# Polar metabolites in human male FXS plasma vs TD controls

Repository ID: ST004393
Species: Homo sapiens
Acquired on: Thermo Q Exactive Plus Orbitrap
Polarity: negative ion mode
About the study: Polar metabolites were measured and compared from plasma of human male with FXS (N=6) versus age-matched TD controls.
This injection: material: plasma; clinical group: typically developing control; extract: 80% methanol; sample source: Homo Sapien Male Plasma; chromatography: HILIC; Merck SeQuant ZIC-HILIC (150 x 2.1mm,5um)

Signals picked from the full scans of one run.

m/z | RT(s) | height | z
231.051 | 136 | 9.2e4 | -
299.223 | 136 | 6.6e4 | -
528.295 | 136 | 2.8e5 | 1
521.386 | 136 | 1.1e5 | -
331.130 | 136 | 1.1e5 | -
488.193 | 136 | 8.7e4 | -
154.099 | 138 | 2.4e5 | -
190.050 | 138 | 2.2e5 | -
241.108 | 138 | 9.5e4 | -
226.181 | 138 | 6.6e4 | -
583.257 | 138 | 6.8e5 | 1
636.322 | 138 | 3.5e5 | 1
221.104 | 138 | 1.1e5 | -
519.370 | 138 | 1.1e5 | 1
129.091 | 139 | 6.3e5 | -
263.129 | 139 | 5.2e5 | -
159.102 | 139 | 4.3e5 | -
297.171 | 139 | 1.9e5 | -
329.176 | 139 | 1.6e5 | -
136.039 | 139 | 1.6e5 | -
446.291 | 139 | 1.4e5 | 1
415.140 | 139 | 1.4e5 | 1
297.207 | 139 | 1.2e5 | -
185.111 | 139 | 1.1e5 | -
289.121 | 139 | 1.0e5 | -
307.192 | 139 | 9.8e4 | -
226.017 | 139 | 9.1e4 | -
595.351 | 139 | 7.9e4 | -
549.217 | 139 | 6.6e4 | -
256.092 | 139 | 3.3e5 | 1
262.620 | 139 | 2.3e5 | 2
447.130 | 139 | 1.4e5 | -
509.276 | 139 | 9.0e4 | -
511.303 | 139 | 8.9e4 | -
234.109 | 140 | 1.7e5 | -
331.192 | 140 | 1.6e5 | -
156.066 | 140 | 1.3e5 | -
296.164 | 140 | 1.2e5 | -
152.001 | 140 | 8.5e4 | -
292.128 | 140 | 8.2e4 | -
95.013 | 140 | 7.4e4 | -
515.287 | 141 | 1.5e5 | -
285.207 | 141 | 1.3e5 | -
593.335 | 141 | 1.1e5 | 1
519.316 | 141 | 6.6e4 | -
207.012 | 142 | 4.0e5 | -
269.151 | 142 | 3.9e5 | -
514.285 | 142 | 2.7e5 | -
185.027 | 142 | 1.8e5 | -
255.099 | 142 | 1.7e5 | -
193.072 | 142 | 1.3e5 | -
167.057 | 142 | 1.0e5 | -
137.071 | 142 | 9.4e4 | -
89.036 | 142 | 9.2e4 | -
197.154 | 142 | 7.8e4 | -
243.172 | 142 | 7.2e4 | -
231.088 | 142 | 7.2e4 | -
425.231 | 142 | 3.5e5 | 1
345.165 | 142 | 6.7e4 | -
528.264 | 143 | 6.2e5 | 1
235.117 | 143 | 5.2e5 | 2
182.045 | 143 | 4.0e5 | -
430.128 | 143 | 3.5e5 | 1
611.381 | 143 | 2.8e5 | 1
215.092 | 143 | 2.4e5 | -
133.058 | 143 | 2.3e5 | -
283.192 | 143 | 1.9e5 | -
228.160 | 143 | 1.5e5 | -
327.218 | 143 | 1.2e5 | -
259.119 | 143 | 1.2e5 | -
264.626 | 143 | 1.0e5 | -
249.186 | 143 | 8.5e4 | -
295.155 | 143 | 8.4e4 | -
253.108 | 143 | 6.2e5 | 2
507.224 | 143 | 5.5e5 | 1
462.177 | 143 | 4.7e5 | 1
336.068 | 143 | 3.0e5 | -
471.243 | 143 | 2.0e5 | 1
301.120 | 143 | 1.2e5 | -
338.065 | 143 | 1.2e5 | -
323.134 | 143 | 1.1e5 | 2
325.202 | 143 | 1.1e5 | -
277.129 | 143 | 9.7e4 | -
660.343 | 143 | 6.6e4 | -
149.060 | 145 | 3.0e5 | -
174.022 | 145 | 2.0e5 | -
232.059 | 145 | 2.0e5 | 2
223.134 | 145 | 1.4e5 | -
323.187 | 145 | 9.0e4 | -
295.191 | 145 | 8.9e4 | -
255.135 | 145 | 8.8e4 | -
154.086 | 145 | 8.5e4 | -
127.075 | 145 | 7.0e4 | -
225.077 | 145 | 6.9e4 | -
463.307 | 145 | 8.0e5 | -
378.242 | 145 | 4.6e5 | 1
511.291 | 145 | 3.5e5 | 1
236.093 | 145 | 1.8e5 | -
376.226 | 145 | 1.4e5 | -
525.271 | 145 | 1.2e5 | -
